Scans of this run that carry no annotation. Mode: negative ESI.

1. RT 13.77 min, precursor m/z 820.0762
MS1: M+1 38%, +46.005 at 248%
tall [>20%] | 820.0773	60.9387
medium [5-20%] | 506.9313	287.3293	200.1656

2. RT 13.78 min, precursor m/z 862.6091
tall [>20%] | 702.5082	482.1133	301.7037	277.0390	221.2432	213.0149	193.1828	66.0111	60.9428	60.9397

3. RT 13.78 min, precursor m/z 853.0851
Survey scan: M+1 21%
tall [>20%] | 853.0955	771.9711	702.1451	425.4528	265.1843	60.9400
medium [5-20%] | 628.6252

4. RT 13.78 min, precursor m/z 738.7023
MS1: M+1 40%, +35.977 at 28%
tall [>20%] | 738.6949	702.0584	524.9442	365.3802	337.3491	88.0397	60.9367

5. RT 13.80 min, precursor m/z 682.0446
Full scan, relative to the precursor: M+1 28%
tall [>20%] | 682.0428	453.0334	213.0143
medium [5-20%] | 650.0566	215.9924	215.9657	143.0105
short [<5%] | 649.0446	387.0253	239.0111	229.0105

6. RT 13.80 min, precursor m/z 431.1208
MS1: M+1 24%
tall [>20%] | 231.0751	199.0374	173.0579
medium [5-20%] | 431.1160	411.0013	390.9907	231.0088	215.9762	171.0562	57.0083
short [<5%] | 371.0007	317.0736	274.8973	215.9435	214.0495	211.0695	205.8838	177.2264	143.0493	93.9435	60.9415	60.9386

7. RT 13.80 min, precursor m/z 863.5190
tall [>20%] | 701.3909	435.0248	291.1534	213.0156	179.9966	96.0373	60.9413

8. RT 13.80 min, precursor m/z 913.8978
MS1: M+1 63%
tall [>20%] | 913.8944	701.9988	701.8824	302.2245	149.0311	130.1549	115.0464

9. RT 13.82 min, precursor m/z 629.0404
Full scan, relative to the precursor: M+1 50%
tall [>20%] | 629.0398
short [<5%] | 610.6730	609.0355	566.0871	481.0113	472.5777	162.9556	162.8392	77.0495	60.9417

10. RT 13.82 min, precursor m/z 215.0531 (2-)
tall [>20%] | 194.9876	182.8598	166.9925	157.8623	125.8725
medium [5-20%] | 219.1199	197.1181	195.0065	167.0078	159.0423	153.1286	147.0063	128.9952	126.8802	122.8936	116.9950	60.5856
short [<5%] | 186.9996	170.8715	165.1548	144.9915	127.8693	127.0948	114.4954	78.9178	75.2082	59.0130	55.0180

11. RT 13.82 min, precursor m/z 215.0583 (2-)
tall [>20%] | 194.9880	182.8595	166.9924	157.8626	125.8725
medium [5-20%] | 195.0067	171.1024	170.8706	164.9946	159.0422	153.1276	128.9946	126.8809	122.8940	116.9949	60.7607
short [<5%] | 197.1183	174.9985	167.0062	122.7972	78.9179

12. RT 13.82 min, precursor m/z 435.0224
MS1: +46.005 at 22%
tall [>20%] | 435.0236
short [<5%] | 415.0182	394.9987	374.9873	347.0133	327.0069	233.0079	215.9394

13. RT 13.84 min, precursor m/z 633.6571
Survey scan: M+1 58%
tall [>20%] | 633.6574
medium [5-20%] | 218.9479
short [<5%] | 392.2719	372.8981

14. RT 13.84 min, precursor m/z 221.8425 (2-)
tall [>20%] | 221.8426
medium [5-20%] | 162.8387
short [<5%] | 239.8535	219.8460	217.1420	217.1165	204.8842	203.8750	203.8322	202.8872	201.8791	192.9898	186.8730	184.8763	177.9136	177.0360	176.9049	176.8366	161.8941	160.8856	154.9919	147.9016	122.0319	121.0284	118.8992	60.6669

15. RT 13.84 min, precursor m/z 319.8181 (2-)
tall [>20%] | 243.8098	225.7986	160.8416
medium [5-20%] | 301.8035	283.7949	217.1165	162.8389	153.8683	134.8939	99.9249
short [<5%] | 365.2110	301.7694	298.9925	279.9896	278.9837	261.7766	225.8214	191.1953	114.2390	113.7871	92.2715	60.6644	59.5469	55.2768

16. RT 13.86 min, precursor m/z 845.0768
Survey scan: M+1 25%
tall [>20%] | 845.0675	399.7854	271.7428	218.1802	91.1119	85.8789	84.0579	61.9872

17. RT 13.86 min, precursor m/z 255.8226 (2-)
tall [>20%] | 219.8456
short [<5%] | 112.9849

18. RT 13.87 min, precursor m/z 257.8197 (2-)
tall [>20%] | 221.8426	219.8456
short [<5%] | 257.8206

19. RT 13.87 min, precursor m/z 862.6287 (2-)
tall [>20%] | 754.0851	541.3563	521.8826	219.0092	213.0148	198.8415	60.5891

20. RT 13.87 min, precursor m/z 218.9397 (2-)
tall [>20%] | 198.9991	198.9828	178.9924	174.9898	170.9870	160.8416
medium [5-20%] | 239.6795	201.8351	199.0177	190.9929	187.8887	179.0096	175.0372	172.8833	159.8935	159.6947	158.8929	154.9916	143.8984	142.9924	142.8977	132.9907	129.8667	99.9249	78.4383	75.4649	61.9873

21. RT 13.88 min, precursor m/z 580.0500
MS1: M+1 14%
tall [>20%] | 580.0505
medium [5-20%] | 367.0349
short [<5%] | 560.0439	559.0428	491.0457	347.0324	219.0072	218.9825	66.9599

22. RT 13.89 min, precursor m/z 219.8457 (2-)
tall [>20%] | 219.8456
medium [5-20%] | 160.8416
short [<5%] | 202.8861	201.8793	201.8351	184.8768	159.8934	129.8666

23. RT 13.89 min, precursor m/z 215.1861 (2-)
tall [>20%] | 194.9873	182.8596	166.9927	157.8628	125.8725
medium [5-20%] | 219.1169	197.1191	195.0063	171.1026	159.0422	153.1277	128.9952	126.8804	61.9870
short [<5%] | 229.4438	186.9992	176.5474	170.8700	167.0079	164.9963	122.8932	116.9943	68.4188	65.8181	63.7611	60.9176	60.5851	55.0178

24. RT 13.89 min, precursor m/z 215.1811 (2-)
tall [>20%] | 217.5138	194.9871	182.8596	166.9927	157.8626	125.8725
medium [5-20%] | 197.1190	195.0066	175.0007	164.9955	159.0424	153.1277	128.9952	126.8800	125.0967	116.9950	59.0126
short [<5%] | 171.1010	127.8694	127.1207	122.8936	90.8733	90.7903	69.1127	56.5729

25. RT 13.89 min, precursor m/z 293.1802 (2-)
tall [>20%] | 293.1799	96.9592
medium [5-20%] | 272.9996	217.5063
short [<5%] | 252.9870	242.9865	233.0052	193.1589	185.3401	164.8356	92.9950	60.6434

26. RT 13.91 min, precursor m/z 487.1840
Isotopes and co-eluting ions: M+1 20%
tall [>20%] | 487.1840	259.1068	73.0398
medium [5-20%] | 173.0576	85.0398
short [<5%] | 466.9930	426.9947	338.0459	315.8513

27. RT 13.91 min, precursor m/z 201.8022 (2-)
tall [>20%] | 201.8020	166.8329	164.8358
medium [5-20%] | 159.8933
short [<5%] | 219.8458

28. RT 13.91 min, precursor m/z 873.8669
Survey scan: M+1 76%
tall [>20%] | 873.8654
medium [5-20%] | 598.6224	432.9966	338.3998	95.1263	75.0953

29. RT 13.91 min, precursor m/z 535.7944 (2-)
tall [>20%] | 329.7869	215.3375
medium [5-20%] | 434.8051	405.8046	403.7904	351.8282	349.8110	342.7745	321.8722	301.7930	297.2928	289.8276	285.7971	273.7964	257.8557	257.8026	241.8045	201.8669	199.8511	187.9421	172.5538	162.9327	146.9377	118.9420	103.9194	99.9247	60.8549	56.6018

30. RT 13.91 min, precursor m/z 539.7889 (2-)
tall [>20%] | 280.8699	236.8789	215.3393	215.3123	190.9282	187.9416	174.8787	146.9376	118.9430	102.9480	60.8530
medium [5-20%] | 520.0172	510.1158	462.4063	390.4330	248.8576	247.8403	218.8682	186.7301	174.6598	162.9321	70.9910	58.3726

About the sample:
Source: Danio rerio
Instrument: Thermo Q Exactive HF-X Orbitrap
This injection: genotype: tango2 mutant; method: reversed phase C18, positive/negative switching, lipidomics; material: muscle; time: 4 weeks; chromatography: Reversed phase; ACQUITY UPLC BEH C18 (100 x 2.1mm,1.7um)
Data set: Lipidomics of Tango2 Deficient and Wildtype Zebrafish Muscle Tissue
